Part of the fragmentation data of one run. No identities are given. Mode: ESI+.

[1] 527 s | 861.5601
mz[527.2937]=100
mz[471.2372]=98
mz[415.1691]=60
mz[415.1922]=53
mz[416.1803]=46
mz[528.2870]=30
mz[528.3420]=26
mz[731.3773]=24
mz[472.2537]=20
mz[581.2340]=19
mz[163.1107]=17
mz[563.2282]=17
mz[619.2634]=16
mz[675.3458]=15
mz[676.3652]=14
mz[619.3113]=14
mz[564.2551]=13
mz[267.1142]=12

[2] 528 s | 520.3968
mz[250.1457]=100
mz[278.1391]=46
mz[296.1482]=37
mz[520.4042]=35
mz[191.1057]=28
mz[149.0917]=27
mz[232.1304]=26
mz[251.1480]=22
mz[366.3778]=20
mz[220.1096]=16
mz[163.1046]=16
mz[209.1212]=15
mz[331.1883]=13
mz[249.2190]=13
mz[284.2849]=12
mz[226.0448]=11
mz[184.9516]=11
mz[208.1290]=11

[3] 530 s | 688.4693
mz[688.4739]=100
mz[628.4512]=19
mz[308.1489]=12
mz[516.3326]=11
mz[576.3570]=10
mz[628.5042]=10
mz[686.4555]=10
mz[251.0977]=8
mz[216.1006]=8
mz[262.1391]=6
mz[547.3009]=6
mz[577.3439]=5
mz[235.1004]=5
mz[341.2207]=5
mz[264.1375]=5
mz[629.4619]=5
mz[247.1525]=4
mz[610.4795]=4

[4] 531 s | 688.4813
mz[628.4457]=100
mz[308.1443]=74
mz[576.3430]=53
mz[167.0578]=48
mz[629.4526]=43
mz[686.4203]=35
mz[216.1314]=31
mz[267.1005]=29
mz[433.2441]=29
mz[280.1585]=28
mz[244.1286]=26
mz[211.0312]=26
mz[486.3125]=25
mz[249.1056]=25
mz[137.1255]=24
mz[216.0951]=24
mz[630.6119]=24
mz[644.9622]=24

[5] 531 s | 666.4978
mz[308.1493]=100
mz[290.1369]=40
mz[244.1298]=27
mz[262.1402]=23
mz[216.1312]=19
mz[288.1141]=19
mz[622.0212]=16
mz[234.1470]=16
mz[218.1594]=14
mz[280.1534]=12
mz[359.0296]=12
mz[281.1468]=11
mz[161.0822]=10
mz[152.1519]=10
mz[309.1452]=10
mz[147.0663]=9
mz[219.1271]=9
mz[150.1270]=9

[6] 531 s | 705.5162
mz[453.2168]=100
mz[579.3625]=91
mz[246.1441]=39
mz[327.0601]=33
mz[367.3667]=24
mz[580.3621]=24
mz[341.0130]=23
mz[702.4876]=22
mz[702.5309]=20
mz[690.3498]=20
mz[95.0470]=18
mz[251.0358]=18
mz[396.7055]=18
mz[563.5074]=18
mz[646.4514]=18
mz[377.1501]=18
mz[473.2396]=18
mz[329.0732]=17

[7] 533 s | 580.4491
mz[264.1165]=100
mz[265.1217]=31
mz[192.1347]=29
mz[163.1074]=26
mz[190.1186]=23
mz[236.1232]=23
mz[218.1110]=17
mz[150.0868]=17
mz[121.0812]=14
mz[220.0973]=11
mz[264.0746]=10
mz[165.1220]=10
mz[282.1234]=9
mz[209.1200]=9
mz[262.0996]=8
mz[578.5458]=8
mz[208.1124]=7
mz[207.1598]=7

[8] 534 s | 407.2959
mz[221.0955]=100
mz[407.2930]=57
mz[187.1071]=27
mz[188.1176]=25
mz[334.2221]=19
mz[333.2282]=17
mz[203.1429]=15
mz[277.1612]=14
mz[244.1917]=13
mz[159.1151]=12
mz[232.2117]=12
mz[291.1818]=10
mz[307.2203]=10
mz[228.9982]=9
mz[201.1594]=9
mz[175.1104]=9
mz[215.1758]=8
mz[167.0415]=8

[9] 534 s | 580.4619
mz[264.1209]=100
mz[163.1067]=34
mz[190.1158]=34
mz[218.1144]=33
mz[192.1390]=31
mz[150.0852]=23
mz[191.1164]=18
mz[265.1208]=18
mz[263.1071]=15
mz[246.1080]=12
mz[139.1000]=11
mz[236.1179]=11
mz[284.8084]=11
mz[107.0428]=10
mz[166.1253]=9
mz[137.1354]=8
mz[147.1129]=8
mz[193.1402]=8

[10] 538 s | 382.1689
mz[199.9659]=100
mz[298.3128]=27
mz[166.9829]=21
mz[200.9706]=13
mz[299.3065]=13
mz[340.3550]=10
mz[167.9929]=8
mz[165.9701]=8
mz[201.9571]=7
mz[341.3408]=5
mz[167.0050]=5
mz[201.9921]=4
mz[341.1830]=4
mz[116.0957]=4
mz[217.2026]=4
mz[380.3516]=4
mz[200.0244]=4
mz[212.1839]=3

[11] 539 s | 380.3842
mz[298.3054]=100
mz[380.3821]=48
mz[199.9627]=38
mz[299.3128]=26
mz[166.9836]=12
mz[165.9755]=12
mz[200.9607]=7
mz[282.1815]=5
mz[200.0291]=4
mz[168.9827]=4
mz[205.1918]=4
mz[227.2007]=4
mz[240.1415]=4
mz[170.1424]=4
mz[215.1444]=4
mz[186.1720]=4
mz[210.1126]=3
mz[363.0769]=3

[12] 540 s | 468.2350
mz[356.1094]=100
mz[167.9923]=29
mz[245.1830]=29
mz[191.1400]=27
mz[357.1125]=27
mz[189.1302]=20
mz[135.1109]=19
mz[358.1138]=18
mz[468.2288]=17
mz[171.1160]=16
mz[175.0957]=13
mz[300.0491]=12
mz[259.9915]=12
mz[152.0446]=11
mz[193.1578]=11
mz[288.0705]=11
mz[163.1461]=10
mz[301.0465]=9

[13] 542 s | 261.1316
mz[261.1317]=100
mz[180.0911]=17
mz[119.0862]=16
mz[120.0582]=16
mz[166.0687]=14
mz[161.0937]=14
mz[184.0942]=13
mz[203.0597]=11
mz[125.0137]=11
mz[216.8317]=11
mz[173.1231]=9
mz[146.1157]=8
mz[242.0034]=5

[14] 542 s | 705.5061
mz[579.3676]=100
mz[327.0826]=84
mz[453.2200]=76
mz[705.5012]=60
mz[703.5256]=54
mz[580.3787]=49
mz[702.4985]=24
mz[701.5057]=23
mz[356.0653]=22
mz[303.0884]=20
mz[400.2513]=20
mz[125.0190]=19
mz[352.1467]=19
mz[190.8960]=18
mz[318.1057]=18
mz[581.3659]=18
mz[282.2778]=18
mz[299.0682]=17

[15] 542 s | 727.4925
mz[727.4854]=100
mz[391.2657]=23
mz[131.1024]=14
mz[595.4650]=14
mz[468.2996]=13
mz[293.1022]=12
mz[305.2315]=12
mz[309.1185]=12
mz[229.1185]=12
mz[552.5477]=11
mz[590.5197]=11
mz[568.4200]=11
mz[161.0595]=11
mz[340.2419]=10
mz[522.4023]=10
mz[195.0059]=10
mz[319.1830]=10
mz[544.9876]=10

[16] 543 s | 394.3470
mz[394.3511]=100
mz[322.2483]=29
mz[134.0980]=21
mz[199.9895]=8
mz[323.2785]=7
mz[166.9850]=5
mz[181.0833]=5
mz[165.9775]=5
mz[197.2121]=5
mz[336.2433]=5
mz[169.9875]=4
mz[253.1902]=3
mz[322.2888]=3
mz[379.2180]=3
mz[312.3056]=3
mz[282.2284]=3
mz[199.9622]=2
mz[323.2481]=2

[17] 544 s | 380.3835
mz[298.3089]=100
mz[380.3857]=19
mz[299.3115]=14
mz[166.9888]=4
mz[199.9604]=4
mz[172.1599]=3
mz[101.0686]=3
mz[295.2129]=2
mz[102.0882]=2
mz[152.1354]=2
mz[158.1635]=2
mz[284.3148]=2

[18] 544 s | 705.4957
mz[453.2159]=100
mz[705.4959]=80
mz[579.3582]=59
mz[327.0647]=35
mz[563.4492]=24
mz[580.3503]=24
mz[702.5169]=24
mz[194.9953]=24
mz[454.2060]=20
mz[240.2464]=20
mz[316.1152]=20
mz[563.5071]=20
mz[189.1447]=18
mz[284.9931]=18
mz[332.9535]=17
mz[535.4922]=17
mz[703.5391]=15
mz[174.1332]=14

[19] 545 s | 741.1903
mz[299.0617]=100
mz[281.0475]=88
mz[341.0092]=75
mz[221.0802]=55
mz[225.0401]=50
mz[359.0240]=42
mz[415.0356]=40
mz[147.0628]=37
mz[149.0400]=33
mz[167.0522]=32
mz[300.0591]=30
mz[301.0504]=29
mz[207.0267]=28
mz[343.0128]=28
mz[266.9998]=27
mz[355.0672]=24
mz[342.0173]=23
mz[239.0952]=21

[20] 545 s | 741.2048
mz[299.0559]=100
mz[299.0825]=90
mz[281.0590]=79
mz[341.0286]=67
mz[359.0634]=56
mz[355.0672]=52
mz[149.0514]=49
mz[147.0746]=46
mz[416.0382]=44
mz[239.0965]=38
mz[359.0104]=35
mz[221.0992]=35
mz[225.0511]=35
mz[342.0489]=32
mz[360.0483]=29
mz[282.0403]=27
mz[301.0638]=26
mz[415.0262]=25

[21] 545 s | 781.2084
mz[356.0639]=100
mz[299.0667]=84
mz[342.0260]=69
mz[355.0664]=55
mz[357.0729]=54
mz[281.0399]=54
mz[301.0574]=51
mz[720.4606]=46
mz[226.0465]=43
mz[359.0558]=43
mz[225.0488]=42
mz[223.0501]=42
mz[372.1118]=38
mz[593.3812]=37
mz[168.0594]=37
mz[373.0594]=36
mz[719.5191]=34
mz[287.0069]=32

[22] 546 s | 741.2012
mz[299.0544]=100
mz[281.0511]=51
mz[359.0239]=45
mz[167.0498]=42
mz[415.0318]=39
mz[301.0570]=33
mz[360.0292]=28
mz[221.0820]=27
mz[300.0594]=25
mz[344.9698]=25
mz[225.0358]=25
mz[147.0582]=24
mz[239.1385]=23
mz[207.0397]=21
mz[282.0407]=20
mz[222.0808]=20
mz[355.0706]=19
mz[341.0163]=18

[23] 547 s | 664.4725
mz[664.4733]=100
mz[552.3514]=52
mz[622.0362]=46
mz[257.2220]=31
mz[625.4231]=28
mz[303.2309]=26
mz[311.2683]=21
mz[661.4757]=21
mz[336.2165]=19
mz[316.1913]=19
mz[506.3525]=18
mz[296.2108]=17
mz[262.2437]=17
mz[293.2195]=17
mz[288.1238]=16
mz[521.4782]=16
mz[190.0705]=16
mz[260.1222]=16

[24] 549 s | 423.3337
mz[423.3283]=100
mz[223.1232]=39
mz[238.1318]=34
mz[335.2551]=27
mz[335.1987]=21
mz[237.1359]=16
mz[167.0579]=14
mz[293.1913]=14
mz[219.2228]=14
mz[340.2823]=14
mz[119.0844]=13
mz[195.0857]=13
mz[224.1214]=13
mz[181.0462]=12
mz[149.1089]=12
mz[377.2202]=12
mz[188.0792]=12
mz[292.1922]=11

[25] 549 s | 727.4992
mz[262.1275]=100
mz[309.1482]=98
mz[151.0331]=93
mz[249.1139]=92
mz[333.1584]=91
mz[136.0840]=73
mz[224.0946]=73
mz[265.1714]=73
mz[169.0677]=71
mz[223.0861]=71
mz[725.5552]=70
mz[135.1173]=69
mz[464.3439]=64
mz[163.1109]=62
mz[232.1237]=58
mz[247.1301]=56
mz[429.1318]=56
mz[609.3376]=56

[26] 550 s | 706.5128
mz[706.5215]=100
mz[594.4055]=60
mz[579.3431]=40
mz[418.2652]=37
mz[334.1345]=35
mz[453.2206]=33
mz[306.1328]=26
mz[352.1416]=26
mz[595.4122]=24
mz[482.2761]=21
mz[370.1497]=21
mz[580.3588]=20
mz[436.2580]=16
mz[281.1674]=15
mz[239.2384]=15
mz[325.1518]=15
mz[254.1744]=14
mz[704.4716]=14

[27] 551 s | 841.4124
mz[563.2314]=100
mz[619.2891]=54
mz[564.2281]=34
mz[163.1147]=31
mz[107.0445]=26
mz[675.3502]=21
mz[362.1620]=19
mz[219.1721]=17
mz[565.2171]=16
mz[245.1325]=15
mz[164.1015]=14
mz[620.2866]=13
mz[347.1482]=12
mz[768.3483]=12
mz[457.1370]=11
mz[249.0786]=11
mz[189.0882]=10
mz[675.4445]=10

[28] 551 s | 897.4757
mz[563.2313]=100
mz[675.3501]=52
mz[619.2905]=47
mz[564.2189]=34
mz[163.1091]=23
mz[620.2989]=22
mz[711.2786]=13
mz[217.1069]=12
mz[205.1219]=10
mz[676.3425]=10
mz[729.2836]=8
mz[621.3136]=8
mz[527.3060]=8
mz[415.1799]=8
mz[471.2325]=7
mz[677.3570]=7
mz[300.2834]=7
mz[472.2506]=6

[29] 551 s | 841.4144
mz[563.2319]=100
mz[619.3002]=36
mz[564.2384]=27
mz[415.1813]=21
mz[620.3040]=19
mz[675.3682]=18
mz[107.0504]=18
mz[163.1074]=15
mz[205.1198]=15
mz[362.1474]=13
mz[504.1687]=11
mz[149.0603]=11
mz[565.2395]=11
mz[159.0869]=11
mz[119.0827]=11
mz[267.1231]=10
mz[108.0489]=10
mz[450.2379]=10

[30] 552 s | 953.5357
mz[619.2842]=100
mz[563.2294]=87
mz[675.3506]=78
mz[731.4134]=69
mz[620.2945]=39
mz[415.1715]=32
mz[732.4136]=32
mz[564.2343]=27
mz[565.2382]=24
mz[676.3568]=23
mz[711.2538]=21
mz[471.2376]=19
mz[712.2644]=15
mz[566.2344]=15
mz[527.3000]=14
mz[205.1186]=14
mz[416.1787]=14
mz[163.1139]=13

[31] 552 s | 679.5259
mz[465.3218]=100
mz[391.2509]=72
mz[335.2028]=59
mz[353.2098]=46
mz[392.2507]=41
mz[521.3747]=40
mz[279.1408]=34
mz[483.3465]=25
mz[466.3324]=22
mz[410.2495]=22
mz[437.3434]=22
mz[233.1261]=20
mz[409.2455]=20
mz[205.1489]=20
mz[409.1882]=20
mz[209.0471]=18
mz[280.1160]=18
mz[235.1165]=18

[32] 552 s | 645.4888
mz[177.0871]=100
mz[193.1226]=25
mz[309.2056]=23
mz[337.2417]=16
mz[286.1517]=14
mz[338.2354]=11
mz[265.1705]=7
mz[397.3004]=7
mz[217.1262]=7
mz[406.2317]=6
mz[463.3062]=5
mz[470.3547]=5
mz[179.0202]=5
mz[469.3582]=5
mz[497.3728]=5
mz[289.1433]=5
mz[207.1338]=5
mz[173.1167]=5

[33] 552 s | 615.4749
mz[177.0860]=100
mz[337.2244]=23
mz[193.1129]=22
mz[309.2003]=18
mz[469.3368]=15
mz[195.0681]=15
mz[179.0664]=10
mz[178.0893]=8
mz[470.3538]=8
mz[239.0580]=7
mz[497.3803]=7
mz[184.0812]=6
mz[191.1041]=6
mz[209.1669]=6
mz[197.0932]=6
mz[170.0842]=5
mz[338.2287]=5
mz[186.1146]=5

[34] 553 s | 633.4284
mz[633.4315]=100
mz[523.3252]=53
mz[521.3051]=43
mz[179.0679]=27
mz[315.1320]=25
mz[299.1296]=23
mz[465.3343]=22
mz[409.1874]=21
mz[175.1469]=21
mz[217.1105]=20
mz[490.8622]=20
mz[148.9144]=19
mz[309.1609]=19
mz[279.0117]=18
mz[388.2847]=18
mz[121.1196]=17
mz[290.1294]=17
mz[393.1927]=17

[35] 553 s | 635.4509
mz[635.4433]=100
mz[633.4331]=34
mz[524.3245]=19
mz[523.3156]=14
mz[239.0864]=11
mz[157.0854]=11
mz[409.1834]=9
mz[257.2464]=9
mz[343.1251]=9
mz[327.3408]=8
mz[189.0064]=8
mz[524.2819]=8
mz[470.2396]=7
mz[104.0644]=7
mz[194.1203]=7
mz[525.3113]=7
mz[267.2168]=6
mz[316.1681]=6

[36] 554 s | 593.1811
mz[426.1866]=100
mz[427.1893]=28
mz[428.1913]=11
mz[314.0694]=8
mz[356.1037]=7
mz[370.1204]=6
mz[203.1396]=5
mz[429.1754]=4
mz[357.1058]=3
mz[310.3052]=3
mz[384.1406]=3
mz[305.1614]=3
mz[277.1551]=2
mz[161.1347]=2
mz[591.4044]=2
mz[240.9630]=2
mz[426.1237]=2

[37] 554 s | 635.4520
mz[635.4467]=100
mz[633.4274]=45
mz[521.3172]=16
mz[523.3278]=13
mz[468.1201]=5
mz[156.1334]=5
mz[295.2782]=5
mz[522.3031]=5
mz[580.3754]=5
mz[265.0798]=5
mz[536.3819]=4
mz[632.5627]=4
mz[410.2794]=4
mz[533.3287]=4
mz[216.1271]=4
mz[412.2526]=4
mz[633.4937]=4
mz[318.2225]=4

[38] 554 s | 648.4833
mz[286.1395]=100
mz[190.1190]=81
mz[304.1493]=73
mz[378.2214]=66
mz[406.2198]=66
mz[257.2259]=51
mz[245.1122]=47
mz[322.1552]=29
mz[287.1472]=27
mz[648.4882]=25
mz[193.1213]=24
mz[490.3383]=24
mz[360.2209]=22
mz[175.1439]=18
mz[287.1226]=18
mz[509.4427]=18
mz[350.1566]=18
mz[177.1051]=16

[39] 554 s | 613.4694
mz[177.0859]=100
mz[179.0312]=63
mz[611.4019]=54
mz[223.0541]=51
mz[193.1163]=51
mz[195.0660]=42
mz[221.0404]=39
mz[309.1789]=34
mz[169.0423]=33
mz[179.0646]=28
mz[337.2407]=26
mz[241.0694]=23
mz[223.0908]=20
mz[149.0583]=18
mz[193.0326]=16
mz[611.8953]=15
mz[426.1815]=15
mz[177.0559]=14

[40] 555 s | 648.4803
mz[378.2241]=100
mz[286.1391]=77
mz[406.2165]=39
mz[190.1183]=37
mz[360.2145]=29
mz[304.1535]=28
mz[379.2294]=25
mz[536.3547]=25
mz[245.1161]=22
mz[332.2188]=21
mz[350.1470]=19
mz[648.4838]=19
mz[193.1185]=18
mz[416.2796]=17
mz[287.1488]=17
mz[490.3600]=15
mz[509.4627]=13
mz[322.1682]=13

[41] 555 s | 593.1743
mz[426.1888]=100
mz[356.1086]=14
mz[428.1816]=14
mz[314.0706]=13
mz[310.3005]=10
mz[427.1905]=9
mz[233.1919]=9
mz[203.1445]=8
mz[415.2691]=8
mz[171.1230]=7
mz[315.0709]=7
mz[420.2856]=7
mz[525.9440]=7
mz[155.0810]=7
mz[309.3264]=7
mz[591.5625]=7
mz[591.4276]=7
mz[241.1922]=6

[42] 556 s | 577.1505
mz[410.1585]=100
mz[187.1106]=56
mz[411.1609]=27
mz[243.1741]=26
mz[354.0998]=21
mz[261.1306]=14
mz[577.1450]=14
mz[201.1628]=12
mz[188.1150]=11
mz[215.1789]=9
mz[173.1297]=9
mz[159.1159]=8
mz[244.1774]=7
mz[229.1527]=6
mz[165.9760]=5
mz[412.1572]=5
mz[203.1423]=5
mz[382.1671]=4

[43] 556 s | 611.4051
mz[309.1783]=100
mz[241.0722]=86
mz[223.0562]=74
mz[221.0354]=60
mz[179.0611]=51
mz[179.0333]=46
mz[239.0516]=45
mz[169.0427]=39
mz[266.1257]=27
mz[237.1123]=26
mz[177.0835]=24
mz[195.0559]=23
mz[203.0208]=23
mz[149.0634]=22
mz[423.0412]=22
mz[128.0674]=22
mz[236.1200]=22
mz[310.1853]=21

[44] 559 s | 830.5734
mz[830.5853]=100
mz[770.5558]=20
mz[217.0980]=17
mz[339.1111]=15
mz[499.2800]=14
mz[292.1672]=14
mz[270.1446]=14
mz[218.1124]=12
mz[718.4367]=12
mz[319.2036]=12
mz[350.1603]=11
mz[233.1392]=11
mz[593.9437]=11
mz[378.1936]=10
mz[659.4248]=10
mz[828.5889]=10
mz[705.5478]=9
mz[219.0631]=9

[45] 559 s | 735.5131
mz[193.0860]=100
mz[239.0931]=86
mz[733.4864]=52
mz[732.5395]=49
mz[623.3836]=39
mz[379.2144]=31
mz[720.5376]=31
mz[436.1485]=30
mz[624.3693]=30
mz[195.1351]=28
mz[266.0897]=26
mz[241.0981]=26
mz[221.0356]=26
mz[371.1540]=26
mz[148.1190]=25
mz[731.5413]=25
mz[373.1013]=24
mz[233.1695]=23

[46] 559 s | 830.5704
mz[830.5775]=100
mz[828.5489]=24
mz[288.1643]=14
mz[770.5538]=10
mz[564.8167]=9
mz[270.1577]=9
mz[110.0703]=9
mz[354.1741]=9
mz[565.4094]=9
mz[271.0680]=9
mz[334.1929]=8
mz[200.9885]=8
mz[585.3467]=8
mz[289.1589]=8
mz[304.1659]=8
mz[376.1690]=7
mz[350.1462]=7
mz[477.2819]=7

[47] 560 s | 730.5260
mz[730.5270]=100
mz[477.3097]=78
mz[294.1327]=63
mz[237.0754]=33
mz[728.4995]=32
mz[239.0874]=31
mz[194.9986]=24
mz[417.2992]=24
mz[199.1545]=20
mz[222.1490]=18
mz[391.2841]=17
mz[312.1414]=17
mz[189.0871]=17
mz[622.4031]=17
mz[458.2845]=17
mz[727.4915]=17
mz[181.1085]=16
mz[673.4667]=16

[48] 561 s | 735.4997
mz[239.0929]=100
mz[623.4023]=55
mz[719.5174]=39
mz[195.0041]=38
mz[327.0983]=36
mz[431.2139]=35
mz[236.1117]=34
mz[392.2895]=34
mz[347.1768]=34
mz[150.0877]=32
mz[237.1661]=32
mz[731.5322]=32
mz[336.1093]=31
mz[293.0690]=30
mz[479.3354]=29
mz[399.1926]=28
mz[453.2261]=28
mz[732.5500]=27

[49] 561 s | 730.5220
mz[560.2784]=100
mz[391.2866]=57
mz[561.2723]=52
mz[562.2915]=29
mz[728.5164]=23
mz[391.2478]=20
mz[357.1238]=19
mz[504.2125]=17
mz[231.1529]=16
mz[346.2589]=14
mz[472.1104]=14
mz[356.1145]=13
mz[563.2637]=13
mz[257.0017]=13
mz[726.4167]=13
mz[249.1201]=13
mz[318.3298]=13
mz[403.3202]=12

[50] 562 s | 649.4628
mz[649.4678]=100
mz[647.4587]=30
mz[537.3423]=27
mz[213.0741]=17
mz[286.1434]=13
mz[214.0744]=11
mz[365.1989]=11
mz[535.3348]=10
mz[167.0687]=10
mz[509.4529]=10
mz[536.3220]=8
mz[211.0531]=8
mz[589.4483]=6
mz[536.3647]=6
mz[423.1974]=6
mz[538.3632]=6
mz[121.0648]=5
mz[647.4037]=5

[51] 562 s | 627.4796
mz[213.0772]=100
mz[624.0413]=44
mz[139.0731]=20
mz[185.0839]=18
mz[167.0679]=18
mz[195.0686]=15
mz[625.0639]=13
mz[235.0652]=12
mz[627.4718]=12
mz[542.0170]=11
mz[179.0752]=11
mz[477.9792]=9
mz[307.9390]=8
mz[123.0762]=8
mz[459.0010]=7
mz[177.0930]=7
mz[112.0313]=7
mz[236.0603]=7

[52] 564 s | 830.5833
mz[771.5316]=100
mz[718.4573]=83
mz[277.1017]=67
mz[770.5610]=66
mz[658.4154]=47
mz[233.1052]=44
mz[228.1320]=42
mz[661.4330]=41
mz[153.0456]=40
mz[755.5059]=39
mz[243.1535]=38
mz[316.1518]=38
mz[306.1448]=37
mz[152.1027]=37
mz[210.1357]=37
mz[575.3549]=36
mz[350.1595]=36
mz[657.3175]=35

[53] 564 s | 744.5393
mz[742.5057]=100
mz[742.4584]=97
mz[684.4940]=73
mz[741.4750]=67
mz[572.3912]=67
mz[204.0969]=36
mz[741.5726]=36
mz[431.2507]=35
mz[290.1342]=34
mz[216.1350]=33
mz[688.3641]=33
mz[460.2594]=30
mz[367.1944]=29
mz[353.9063]=29
mz[632.5096]=29
mz[337.2806]=29
mz[548.3818]=29
mz[223.0563]=28

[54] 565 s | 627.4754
mz[213.0752]=100
mz[624.0342]=43
mz[195.0647]=23
mz[211.0619]=22
mz[167.0675]=21
mz[177.0529]=19
mz[193.0514]=19
mz[151.0384]=11
mz[149.0576]=10
mz[542.0094]=8
mz[214.0751]=7
mz[625.0211]=7
mz[625.0762]=7
mz[155.0330]=5
mz[534.2677]=5
mz[540.0076]=5
mz[395.9813]=5
mz[185.0809]=5

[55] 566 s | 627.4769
mz[624.0186]=100
mz[211.0575]=90
mz[213.0643]=87
mz[625.0246]=51
mz[193.0449]=43
mz[177.0488]=41
mz[193.0259]=36
mz[195.0606]=29
mz[212.0555]=28
mz[137.0575]=28
mz[168.0756]=26
mz[624.0845]=24
mz[167.0627]=22
mz[625.0654]=22
mz[165.0353]=21
mz[479.9992]=20
mz[540.9896]=19
mz[395.9927]=19

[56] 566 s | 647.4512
mz[647.4518]=100
mz[211.0580]=46
mz[587.4258]=33
mz[535.3195]=28
mz[213.0757]=27
mz[363.1748]=19
mz[475.3061]=17
mz[588.4316]=13
mz[589.4505]=11
mz[207.1423]=11
mz[476.2957]=9
mz[391.2900]=8
mz[276.1234]=8
mz[250.1417]=8
mz[107.0834]=7
mz[174.0665]=7
mz[289.2220]=7
mz[303.1424]=7

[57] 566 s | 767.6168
mz[308.1463]=100
mz[306.1306]=24
mz[197.1266]=21
mz[455.3242]=20
mz[579.3750]=18
mz[706.4872]=17
mz[719.5538]=17
mz[293.2138]=17
mz[255.1496]=17
mz[309.1653]=16
mz[720.5122]=16
mz[190.9023]=15
mz[302.1823]=15
mz[184.0626]=14
mz[247.1297]=14
mz[629.0326]=14
mz[191.9989]=14
mz[763.3976]=14

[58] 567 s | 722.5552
mz[308.1549]=100
mz[262.1464]=40
mz[290.1406]=32
mz[719.5331]=31
mz[593.3848]=22
mz[288.1294]=20
mz[244.1394]=20
mz[453.2303]=18
mz[309.1577]=18
mz[579.3681]=17
mz[245.1436]=17
mz[250.1409]=14
mz[328.0792]=14
mz[251.1049]=12
mz[280.1580]=12
mz[216.0804]=10
mz[263.1448]=10
mz[272.1340]=10

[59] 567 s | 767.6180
mz[308.1521]=100
mz[719.5211]=40
mz[326.1521]=23
mz[453.2276]=23
mz[415.2902]=22
mz[217.1049]=21
mz[290.1411]=18
mz[213.1107]=17
mz[234.1544]=15
mz[265.1132]=14
mz[309.1541]=14
mz[374.0835]=14
mz[288.1251]=14
mz[291.1882]=14
mz[251.1428]=14
mz[389.1938]=14
mz[251.0894]=13
mz[421.2744]=13

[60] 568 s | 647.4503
mz[647.4541]=100
mz[535.3293]=71
mz[211.0601]=51
mz[587.4350]=49
mz[475.2995]=37
mz[213.0753]=24
mz[589.4518]=23
mz[165.0597]=22
mz[423.1906]=21
mz[589.4184]=19
mz[193.0494]=19
mz[161.1351]=18
mz[338.1137]=16
mz[257.0796]=15
mz[215.0487]=14
mz[645.4369]=14
mz[476.3549]=13
mz[537.3392]=13

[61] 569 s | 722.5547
mz[308.1464]=100
mz[251.0903]=53
mz[290.1380]=50
mz[262.1381]=45
mz[234.1454]=28
mz[719.5609]=25
mz[719.5192]=25
mz[216.1365]=23
mz[551.3377]=22
mz[244.1293]=21
mz[327.0807]=18
mz[720.5589]=17
mz[246.1494]=17
mz[267.1359]=16
mz[288.1222]=16
mz[595.3752]=15
mz[280.1443]=14
mz[206.1487]=14

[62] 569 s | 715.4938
mz[173.1311]=100
mz[327.2314]=56
mz[194.9988]=19
mz[255.2041]=18
mz[141.0868]=17
mz[174.1339]=17
mz[311.3077]=14
mz[593.3550]=14
mz[175.0530]=13
mz[475.2745]=13
mz[132.0984]=13
mz[228.1802]=12
mz[453.1879]=12
mz[120.9579]=12
mz[545.4858]=12
mz[289.1833]=11
mz[387.2158]=11
mz[380.1418]=11

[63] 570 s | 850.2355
mz[355.0667]=100
mz[359.0248]=41
mz[371.0959]=37
mz[357.0620]=30
mz[341.0108]=29
mz[299.0619]=27
mz[429.0836]=24
mz[356.0727]=21
mz[225.0341]=21
mz[223.0635]=17
mz[285.0026]=17
mz[430.0873]=16
mz[445.1185]=15
mz[266.9954]=14
mz[372.0998]=14
mz[373.0930]=13
mz[300.0605]=12
mz[342.0117]=11

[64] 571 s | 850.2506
mz[355.0725]=100
mz[299.0635]=25
mz[356.0727]=25
mz[217.1029]=20
mz[429.0916]=19
mz[371.0999]=18
mz[223.0645]=17
mz[357.0669]=16
mz[266.9957]=15
mz[281.0540]=14
mz[359.0256]=14
mz[285.0095]=13
mz[430.0905]=12
mz[167.0548]=11
mz[225.0519]=10
mz[297.0809]=9
mz[415.0348]=8
mz[446.1247]=8

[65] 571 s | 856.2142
mz[856.2131]=100
mz[355.0717]=29
mz[357.0684]=24
mz[217.1035]=19
mz[373.0970]=14
mz[356.0582]=14
mz[360.0276]=13
mz[286.0125]=12
mz[342.0156]=11
mz[285.0034]=10
mz[223.0623]=9
mz[359.0412]=8
mz[360.0651]=8
mz[268.0300]=8
mz[367.1434]=7
mz[483.1035]=7
mz[374.1055]=7
mz[431.0916]=7

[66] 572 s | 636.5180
mz[264.1212]=100
mz[262.1099]=76
mz[192.1370]=42
mz[220.0921]=31
mz[265.1275]=29
mz[218.1190]=28
mz[163.1113]=25
mz[190.0896]=23
mz[190.1194]=23
mz[327.0884]=22
mz[453.2205]=19
mz[280.1120]=19
mz[236.1224]=19
mz[238.1023]=17
mz[263.1081]=16
mz[579.3583]=14
mz[309.1367]=13
mz[194.0908]=13

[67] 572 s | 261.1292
mz[261.1299]=100
mz[120.0828]=16
mz[188.0857]=12
mz[115.9584]=11
mz[184.0365]=10
mz[194.9369]=9
mz[228.8649]=6

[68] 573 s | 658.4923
mz[658.4880]=100
mz[546.3619]=17
mz[547.3655]=10
mz[434.2489]=6
mz[656.4720]=4
mz[544.3436]=3
mz[656.5624]=2
mz[546.4558]=2
mz[547.4424]=2
mz[433.2202]=2
mz[544.3814]=2
mz[432.2351]=2
mz[409.2895]=1
mz[455.2877]=1
mz[416.2682]=1
mz[324.1086]=1
mz[262.9308]=1
mz[599.4615]=1

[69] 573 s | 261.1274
mz[261.1255]=100
mz[230.8855]=15
mz[184.0913]=9
mz[168.0770]=9
mz[190.8743]=5
mz[204.8579]=4

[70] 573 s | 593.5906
mz[310.3068]=100
mz[309.3192]=16
mz[311.3098]=14
mz[327.3578]=13
mz[309.3572]=12
mz[328.3196]=6
mz[310.3776]=4
mz[241.1081]=4
mz[310.2362]=4
mz[312.3144]=4
mz[129.0902]=4
mz[328.3706]=4
mz[339.2906]=4
mz[312.2607]=4
mz[283.2809]=3
mz[97.0630]=3
mz[121.0536]=3
mz[591.5208]=3

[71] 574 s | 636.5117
mz[264.1059]=100
mz[192.1276]=41
mz[262.0890]=17
mz[190.0958]=15
mz[282.1191]=13
mz[579.3430]=12
mz[236.1182]=11
mz[453.1942]=11
mz[218.0993]=9
mz[163.0976]=9
mz[328.0612]=9
mz[236.0935]=9
mz[327.0485]=8
mz[327.0911]=8
mz[165.1169]=8
mz[237.1137]=7
mz[220.0989]=7
mz[151.0668]=7

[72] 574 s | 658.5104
mz[546.3703]=100
mz[434.2516]=38
mz[547.3800]=29
mz[656.4784]=16
mz[432.2306]=10
mz[435.2455]=9
mz[546.3053]=8
mz[416.2272]=7
mz[548.3745]=6
mz[304.1014]=6
mz[153.0542]=5
mz[139.1362]=5
mz[377.2621]=5
mz[546.4994]=5
mz[391.2739]=5
mz[544.3432]=5
mz[264.1251]=4
mz[550.3774]=4

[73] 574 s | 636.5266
mz[264.1231]=100
mz[192.1414]=28
mz[236.1290]=23
mz[163.1114]=19
mz[327.0858]=19
mz[190.1289]=18
mz[218.1194]=16
mz[579.3710]=15
mz[580.3637]=14
mz[453.2255]=12
mz[328.0759]=11
mz[193.1388]=11
mz[310.3106]=11
mz[282.1347]=9
mz[225.0768]=9
mz[207.0652]=7
mz[150.0764]=6
mz[168.0819]=6

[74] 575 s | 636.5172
mz[264.1126]=100
mz[192.1344]=63
mz[453.2055]=30
mz[579.3864]=30
mz[579.3613]=29
mz[236.1216]=28
mz[264.0626]=24
mz[327.0484]=23
mz[580.3435]=23
mz[327.1233]=22
mz[163.0893]=22
mz[580.3783]=22
mz[283.1395]=19
mz[163.1454]=18
mz[150.0834]=18
mz[327.0845]=18
mz[326.2433]=18
mz[455.2428]=18

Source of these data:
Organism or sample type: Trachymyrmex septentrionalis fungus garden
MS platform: maXis
Material: fungus garden
Latitude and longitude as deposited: 34.92 N, 79.35 W
Method: reverse phase C18, ESI positive, maXis Q-TOF
Extract: dichloromethane-methanol 2:1
Dataset: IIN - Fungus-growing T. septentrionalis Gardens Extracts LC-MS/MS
